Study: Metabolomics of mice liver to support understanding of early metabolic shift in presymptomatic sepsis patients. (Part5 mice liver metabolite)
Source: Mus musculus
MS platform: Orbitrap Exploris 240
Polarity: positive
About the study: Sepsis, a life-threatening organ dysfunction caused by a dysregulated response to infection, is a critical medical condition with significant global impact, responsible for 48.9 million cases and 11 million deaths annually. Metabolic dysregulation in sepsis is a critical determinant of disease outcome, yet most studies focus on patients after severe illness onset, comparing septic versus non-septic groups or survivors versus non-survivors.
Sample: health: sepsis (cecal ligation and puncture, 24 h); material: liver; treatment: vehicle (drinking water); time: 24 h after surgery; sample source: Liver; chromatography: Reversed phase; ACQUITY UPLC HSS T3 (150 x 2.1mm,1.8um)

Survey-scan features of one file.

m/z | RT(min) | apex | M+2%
252.123 | 4.69 | 1.6e5 | -
359.204 | 4.70 | 5.6e5 | -
303.166 | 4.70 | 2.4e5 | -
265.085 | 4.70 | 1.4e5 | -
80.049 | 4.72 | 1.0e6 | -
119.959 | 4.72 | 1.8e5 | -
307.025 | 4.73 | 1.3e6 | 50
260.197 | 4.73 | 7.7e5 | -
347.028 | 4.73 | 4.2e5 | -
345.028 | 4.73 | 3.7e5 | -
222.980 | 4.73 | 2.9e5 | -
299.693 | 4.73 | 2.8e5 | -
145.037 | 4.73 | 2.6e5 | -
79.042 | 4.73 | 2.3e5 | -
202.003 | 4.73 | 1.9e5 | -
240.991 | 4.73 | 1.8e5 | -
368.910 | 4.73 | 1.6e5 | -
386.921 | 4.73 | 1.5e5 | -
159.013 | 4.73 | 1.2e5 | -
78.034 | 4.73 | 1.1e5 | -
215.139 | 4.74 | 9.3e5 | -
96.044 | 4.74 | 1.8e5 | -
250.144 | 4.74 | 1.3e5 | -
279.137 | 4.74 | 1.1e5 | -
203.103 | 4.74 | 1.1e5 | -
251.106 | 4.75 | 5.1e5 | -
258.174 | 4.75 | 1.9e5 | -
374.240 | 4.75 | 1.5e5 | -
86.096 | 4.76 | 4.3e5 | -
269.161 | 4.76 | 2.0e5 | -
271.140 | 4.76 | 1.9e5 | -
219.712 | 4.77 | 1.1e6 | -
500.821 | 4.77 | 1.4e5 | -
118.086 | 4.78 | 1.0e6 | -
300.084 | 4.78 | 7.2e5 | -
443.801 | 4.78 | 4.0e5 | -
159.065 | 4.78 | 3.7e5 | -
377.197 | 4.78 | 3.2e5 | -
286.187 | 4.78 | 3.0e5 | -
211.033 | 4.78 | 1.6e5 | -
219.137 | 4.78 | 1.4e5 | -
85.028 | 4.78 | 1.4e5 | -
296.203 | 4.78 | 1.2e5 | -
233.113 | 4.80 | 8.2e5 | -
166.072 | 4.80 | 3.7e5 | -
202.107 | 4.80 | 2.5e5 | -
427.230 | 4.80 | 2.3e5 | -
80.049 | 4.81 | 8.1e5 | -
97.028 | 4.81 | 3.9e5 | -
227.032 | 4.81 | 1.7e5 | -
177.076 | 4.81 | 1.7e5 | -
278.676 | 4.81 | 1.2e5 | -
217.068 | 4.81 | 1.1e5 | -
72.044 | 4.82 | 4.9e5 | -
114.055 | 4.82 | 3.5e5 | -
290.135 | 4.82 | 2.4e5 | -
407.207 | 4.82 | 1.5e5 | -
408.711 | 4.83 | 6.4e5 | -
245.161 | 4.83 | 5.2e5 | -
261.661 | 4.83 | 4.2e5 | -
236.128 | 4.83 | 3.3e5 | -
302.182 | 4.83 | 1.9e5 | -
279.137 | 4.83 | 1.1e5 | -
264.101 | 4.84 | 1.7e5 | -
264.873 | 4.84 | 1.7e5 | -
156.138 | 4.84 | 1.6e5 | -
263.889 | 4.84 | 1.3e5 | -
238.093 | 4.86 | 6.2e5 | -
215.103 | 4.86 | 4.1e5 | -
318.177 | 4.86 | 2.5e5 | -
260.075 | 4.86 | 2.2e5 | -
416.262 | 4.86 | 2.0e5 | -
260.149 | 4.86 | 1.5e5 | -
271.140 | 4.86 | 1.2e5 | -
185.092 | 4.86 | 1.1e5 | -
252.159 | 4.87 | 9.6e5 | -
386.113 | 4.87 | 1.9e5 | -
311.124 | 4.87 | 1.7e5 | -
359.265 | 4.87 | 1.4e5 | -
222.656 | 4.87 | 1.4e5 | -
205.118 | 4.88 | 7.8e5 | -
407.251 | 4.88 | 3.5e5 | -
378.081 | 4.89 | 1.6e5 | -
256.097 | 4.89 | 1.1e5 | -
174.051 | 4.90 | 4.0e5 | -
74.060 | 4.90 | 2.4e5 | -
345.225 | 4.90 | 2.4e5 | -
271.065 | 4.92 | 8.6e5 | -
217.057 | 4.92 | 4.7e5 | -
254.038 | 4.92 | 3.2e5 | -
359.240 | 4.92 | 2.3e5 | -
287.039 | 4.92 | 2.0e5 | -
451.738 | 4.92 | 1.7e5 | -
217.118 | 4.92 | 1.7e5 | -
164.057 | 4.93 | 7.5e5 | -
165.041 | 4.93 | 5.0e5 | -
457.277 | 4.93 | 1.7e5 | -
186.039 | 4.93 | 1.7e5 | -
404.175 | 4.93 | 1.6e5 | -
285.580 | 4.93 | 1.6e5 | -
389.239 | 4.93 | 1.3e5 | -
260.197 | 4.94 | 1.4e6 | -
168.065 | 4.94 | 7.3e5 | -
251.064 | 4.94 | 1.6e5 | -
166.050 | 4.94 | 1.4e5 | -
356.745 | 4.95 | 9.5e5 | -
253.118 | 4.95 | 5.6e5 | -
291.672 | 4.95 | 3.0e5 | -
238.144 | 4.95 | 2.7e5 | -
262.165 | 4.95 | 1.5e5 | -
269.115 | 4.95 | 1.4e5 | -
359.265 | 4.95 | 1.3e5 | -
311.665 | 4.95 | 1.2e5 | -
430.241 | 4.95 | 1.2e5 | -
117.055 | 4.95 | 1.2e5 | -
112.050 | 4.96 | 1.6e5 | -
176.092 | 4.98 | 5.2e5 | -
231.134 | 4.98 | 1.9e5 | -
144.065 | 4.98 | 1.8e5 | -
178.123 | 4.98 | 1.1e5 | -
445.241 | 4.99 | 1.1e6 | -
482.236 | 4.99 | 6.2e5 | -
667.358 | 4.99 | 3.7e5 | -
463.214 | 4.99 | 1.1e5 | -
239.103 | 5.00 | 9.3e5 | -
385.129 | 5.00 | 4.9e5 | -
154.086 | 5.00 | 3.3e5 | -
244.129 | 5.00 | 2.8e5 | -
655.170 | 5.00 | 2.0e5 | -
478.108 | 5.00 | 1.4e5 | -
131.070 | 5.00 | 1.1e5 | -
136.076 | 5.00 | 1.1e5 | -
86.096 | 5.01 | 1.2e6 | -
222.112 | 5.01 | 1.1e6 | -
118.086 | 5.01 | 9.4e5 | -
161.032 | 5.01 | 7.8e5 | -
140.034 | 5.01 | 5.3e5 | -
225.121 | 5.01 | 1.3e5 | -
467.267 | 5.01 | 1.2e5 | -
246.206 | 5.01 | 1.2e5 | -
268.104 | 5.02 | 1.1e6 | -
431.141 | 5.02 | 6.5e5 | -
263.124 | 5.02 | 2.1e5 | -
246.145 | 5.02 | 1.2e5 | -
436.272 | 5.03 | 2.2e5 | -
437.251 | 5.03 | 1.2e5 | -
257.113 | 5.03 | 1.1e5 | -
117.959 | 5.04 | 8.3e5 | -
80.049 | 5.04 | 8.0e5 | -
446.272 | 5.04 | 7.3e5 | -
515.192 | 5.04 | 6.7e5 | -
253.505 | 5.04 | 5.4e5 | -
359.240 | 5.04 | 4.8e5 | -
471.220 | 5.04 | 4.2e5 | -
444.229 | 5.04 | 3.5e5 | -
387.271 | 5.04 | 3.2e5 | -
374.719 | 5.04 | 1.8e5 | -
359.265 | 5.04 | 1.7e5 | -
317.182 | 5.04 | 1.2e5 | -
276.144 | 5.06 | 1.4e6 | -
138.043 | 5.06 | 7.1e5 | -
369.013 | 5.06 | 4.4e5 | -
74.096 | 5.06 | 3.5e5 | -
313.126 | 5.06 | 2.6e5 | -
459.268 | 5.06 | 2.5e5 | -
187.108 | 5.06 | 1.6e5 | -
457.154 | 5.06 | 1.1e5 | -
310.176 | 5.07 | 1.1e6 | -
599.091 | 5.07 | 3.9e5 | 56
258.145 | 5.07 | 1.9e5 | -
665.304 | 5.07 | 1.7e5 | -
409.219 | 5.07 | 1.3e5 | -
442.769 | 5.07 | 1.3e5 | -
388.256 | 5.07 | 1.3e5 | -
217.118 | 5.08 | 4.8e5 | -
417.246 | 5.08 | 3.5e5 | -
201.123 | 5.08 | 3.3e5 | -
542.623 | 5.08 | 2.6e5 | -
147.076 | 5.08 | 1.3e5 | -
240.144 | 5.08 | 1.1e5 | -
223.118 | 5.09 | 1.0e6 | -
307.122 | 5.09 | 6.4e5 | -
274.176 | 5.09 | 4.2e5 | -
345.225 | 5.09 | 2.3e5 | -
316.187 | 5.09 | 1.9e5 | -
199.144 | 5.09 | 1.5e5 | -
479.256 | 5.09 | 1.2e5 | -
430.223 | 5.09 | 1.1e5 | -
627.175 | 5.10 | 1.2e6 | 11
245.100 | 5.10 | 4.7e5 | -
315.089 | 5.10 | 2.8e5 | -
411.235 | 5.11 | 9.5e5 | -
222.080 | 5.11 | 6.6e5 | -
269.113 | 5.11 | 3.5e5 | -
205.053 | 5.11 | 2.0e5 | -
374.240 | 5.11 | 1.2e5 | -
318.191 | 5.11 | 1.2e5 | -
189.123 | 5.12 | 1.0e6 | -
326.182 | 5.12 | 5.1e5 | -
284.099 | 5.12 | 3.3e5 | -
152.057 | 5.12 | 3.0e5 | -
490.599 | 5.12 | 2.6e5 | -
331.198 | 5.12 | 2.1e5 | -
331.234 | 5.12 | 1.7e5 | -
342.127 | 5.12 | 1.6e5 | -
508.288 | 5.13 | 5.4e5 | -
401.214 | 5.13 | 4.7e5 | -
430.230 | 5.13 | 2.4e5 | -
302.135 | 5.13 | 2.0e5 | -
284.124 | 5.13 | 1.9e5 | -
332.182 | 5.13 | 1.8e5 | -
254.648 | 5.13 | 1.5e5 | -
225.121 | 5.13 | 1.5e5 | -
89.060 | 5.15 | 6.2e5 | -
246.145 | 5.15 | 4.5e5 | -
221.642 | 5.15 | 4.2e5 | -
347.229 | 5.15 | 3.2e5 | -
320.170 | 5.15 | 1.8e5 | -
133.086 | 5.15 | 1.4e5 | -
348.070 | 5.15 | 1.1e5 | -
280.129 | 5.16 | 3.7e5 | -
241.118 | 5.16 | 3.6e5 | -
258.145 | 5.16 | 2.6e5 | -
296.124 | 5.16 | 2.6e5 | -
240.134 | 5.16 | 2.4e5 | -
173.078 | 5.16 | 1.9e5 | -
332.170 | 5.16 | 1.6e5 | -
538.127 | 5.16 | 1.6e5 | -
588.310 | 5.16 | 1.5e5 | -
168.123 | 5.16 | 1.3e5 | -
458.298 | 5.16 | 1.1e5 | -
265.182 | 5.17 | 2.2e5 | -
264.873 | 5.17 | 1.4e5 | -
381.213 | 5.17 | 1.2e5 | -
292.169 | 5.18 | 5.9e5 | -
330.201 | 5.18 | 2.2e5 | -
332.145 | 5.18 | 1.7e5 | -
371.685 | 5.18 | 1.5e5 | -
259.129 | 5.18 | 1.4e5 | -
217.118 | 5.18 | 1.3e5 | -
166.050 | 5.19 | 8.4e5 | -
253.118 | 5.19 | 7.3e5 | -
271.092 | 5.19 | 6.7e5 | -
499.288 | 5.19 | 4.1e5 | -
243.183 | 5.19 | 3.4e5 | -
90.055 | 5.19 | 2.7e5 | -
275.075 | 5.19 | 2.6e5 | -
293.074 | 5.19 | 2.2e5 | -
114.055 | 5.19 | 1.7e5 | -
345.214 | 5.19 | 1.6e5 | -
215.660 | 5.19 | 1.5e5 | -
400.201 | 5.21 | 4.8e5 | -
595.783 | 5.21 | 3.0e5 | -
99.044 | 5.21 | 2.9e5 | -
236.128 | 5.21 | 2.8e5 | -
334.690 | 5.21 | 1.9e5 | -
387.272 | 5.21 | 1.7e5 | -
205.064 | 5.21 | 1.2e5 | -
375.188 | 5.21 | 1.1e5 | -
359.240 | 5.22 | 8.5e5 | 9
452.617 | 5.22 | 2.6e5 | -
535.218 | 5.22 | 2.1e5 | -
388.219 | 5.22 | 1.9e5 | -
678.422 | 5.22 | 1.2e5 | -
539.941 | 5.22 | 1.1e5 | -
208.133 | 5.23 | 1.1e6 | -
556.309 | 5.23 | 4.2e5 | -
276.144 | 5.23 | 2.7e5 | -
244.191 | 5.23 | 2.4e5 | -
392.264 | 5.23 | 2.0e5 | -
644.300 | 5.23 | 1.5e5 | -
351.203 | 5.23 | 1.2e5 | -
86.096 | 5.24 | 1.1e6 | -
292.129 | 5.24 | 1.9e5 | -
293.113 | 5.24 | 1.8e5 | -
331.234 | 5.24 | 1.6e5 | -
289.048 | 5.24 | 1.1e5 | -
72.081 | 5.25 | 1.2e6 | -
211.105 | 5.25 | 8.8e5 | -
823.922 | 5.25 | 6.1e5 | -
544.320 | 5.25 | 1.8e5 | -
510.771 | 5.25 | 1.5e5 | -
556.944 | 5.25 | 1.2e5 | -
272.190 | 5.25 | 1.1e5 | -
160.076 | 5.26 | 2.0e5 | -
324.192 | 5.26 | 1.8e5 | -
567.590 | 5.26 | 1.7e5 | -
120.065 | 5.26 | 1.7e5 | -
239.648 | 5.26 | 1.5e5 | -
548.804 | 5.26 | 1.4e5 | -
152.057 | 5.26 | 1.3e5 | -
219.134 | 5.28 | 1.2e6 | -
260.161 | 5.28 | 5.6e5 | -
283.129 | 5.28 | 3.6e5 | -
282.142 | 5.28 | 2.7e5 | -
415.719 | 5.28 | 2.5e5 | -
171.113 | 5.28 | 2.3e5 | -
241.116 | 5.28 | 1.6e5 | -
432.257 | 5.28 | 1.3e5 | -
553.298 | 5.28 | 1.2e5 | -
283.176 | 5.29 | 2.4e5 | -
165.031 | 5.29 | 2.4e5 | -
540.179 | 5.29 | 2.1e5 | -
462.220 | 5.29 | 1.9e5 | -
260.197 | 5.30 | 6.4e5 | -
359.240 | 5.30 | 4.5e5 | 20
867.438 | 5.30 | 3.0e5 | -
240.102 | 5.30 | 2.5e5 | -
333.192 | 5.30 | 2.4e5 | -
413.138 | 5.30 | 1.9e5 | -
120.081 | 5.30 | 1.5e5 | -
596.935 | 5.30 | 1.1e5 | -
235.111 | 5.31 | 1.2e6 | -
346.197 | 5.31 | 2.9e5 | -
392.203 | 5.31 | 2.9e5 | -
544.345 | 5.31 | 1.7e5 | -
347.970 | 5.31 | 1.5e5 | -
557.968 | 5.31 | 1.5e5 | -
229.663 | 5.31 | 1.5e5 | -
348.221 | 5.31 | 1.2e5 | -
269.161 | 5.31 | 1.1e5 | -
118.086 | 5.32 | 9.8e5 | -
132.102 | 5.32 | 8.7e5 | -
72.081 | 5.32 | 8.2e5 | -
117.959 | 5.32 | 7.6e5 | -
320.175 | 5.32 | 6.8e5 | -
488.283 | 5.32 | 3.8e5 | -
245.150 | 5.32 | 3.6e5 | -
463.625 | 5.32 | 2.8e5 | -
239.137 | 5.32 | 2.1e5 | -
533.236 | 5.32 | 1.4e5 | -
192.138 | 5.33 | 9.0e5 | -
262.165 | 5.33 | 3.6e5 | -
302.196 | 5.33 | 2.7e5 | -
402.246 | 5.33 | 2.0e5 | -
468.254 | 5.33 | 1.3e5 | -
209.092 | 5.33 | 1.2e5 | -
133.049 | 5.34 | 8.4e5 | -
136.014 | 5.34 | 4.0e5 | -
154.025 | 5.34 | 3.9e5 | -
193.131 | 5.34 | 3.1e5 | -
154.038 | 5.34 | 2.8e5 | -
385.008 | 5.34 | 2.8e5 | -
499.215 | 5.34 | 2.7e5 | -
115.039 | 5.34 | 2.1e5 | -
329.120 | 5.34 | 2.0e5 | -
480.282 | 5.34 | 2.0e5 | -
385.256 | 5.34 | 1.8e5 | -
430.278 | 5.34 | 1.7e5 | -
110.035 | 5.34 | 1.4e5 | -
359.229 | 5.34 | 1.1e5 | -
363.753 | 5.36 | 3.2e5 | -
297.108 | 5.36 | 3.1e5 | -
311.124 | 5.36 | 2.1e5 | -
293.113 | 5.36 | 1.7e5 | -
316.126 | 5.36 | 1.5e5 | -
637.354 | 5.36 | 1.5e5 | -
432.224 | 5.36 | 1.4e5 | -
300.701 | 5.36 | 1.2e5 | -
235.658 | 5.37 | 6.2e5 | -
201.123 | 5.37 | 5.7e5 | -
279.134 | 5.37 | 4.8e5 | -
331.204 | 5.37 | 1.5e5 | -
425.239 | 5.37 | 1.3e5 | -
352.198 | 5.38 | 1.0e6 | -
276.181 | 5.38 | 8.3e5 | -
373.219 | 5.38 | 8.3e5 | -
441.251 | 5.38 | 4.9e5 | -
250.144 | 5.38 | 2.6e5 | -
552.320 | 5.38 | 1.6e5 | -
416.262 | 5.38 | 1.3e5 | -
389.170 | 5.38 | 1.2e5 | -
332.171 | 5.39 | 9.0e5 | -
303.145 | 5.39 | 8.5e5 | -
368.549 | 5.39 | 2.2e5 | -
591.656 | 5.39 | 1.9e5 | -
136.062 | 5.39 | 1.7e5 | -
183.076 | 5.39 | 1.5e5 | -
151.061 | 5.39 | 1.1e5 | -
294.181 | 5.40 | 1.1e6 | -
230.139 | 5.40 | 3.0e5 | -
509.272 | 5.40 | 2.1e5 | -
276.108 | 5.40 | 2.0e5 | -
150.055 | 5.40 | 1.8e5 | -
376.197 | 5.40 | 1.4e5 | -
403.220 | 5.40 | 1.3e5 | -
118.086 | 5.41 | 9.9e5 | -
359.265 | 5.41 | 1.7e5 | -
485.359 | 5.42 | 6.6e5 | -
411.745 | 5.42 | 3.7e5 | -
278.117 | 5.42 | 2.7e5 | -
407.229 | 5.42 | 1.3e5 | -
144.066 | 5.44 | 4.6e5 | -
76.039 | 5.44 | 4.4e5 | -
146.081 | 5.44 | 3.4e5 | -
282.142 | 5.44 | 1.9e5 | -
84.044 | 5.44 | 1.9e5 | -
391.201 | 5.45 | 1.0e6 | -
494.746 | 5.45 | 5.8e5 | -
167.082 | 5.45 | 5.4e5 | -
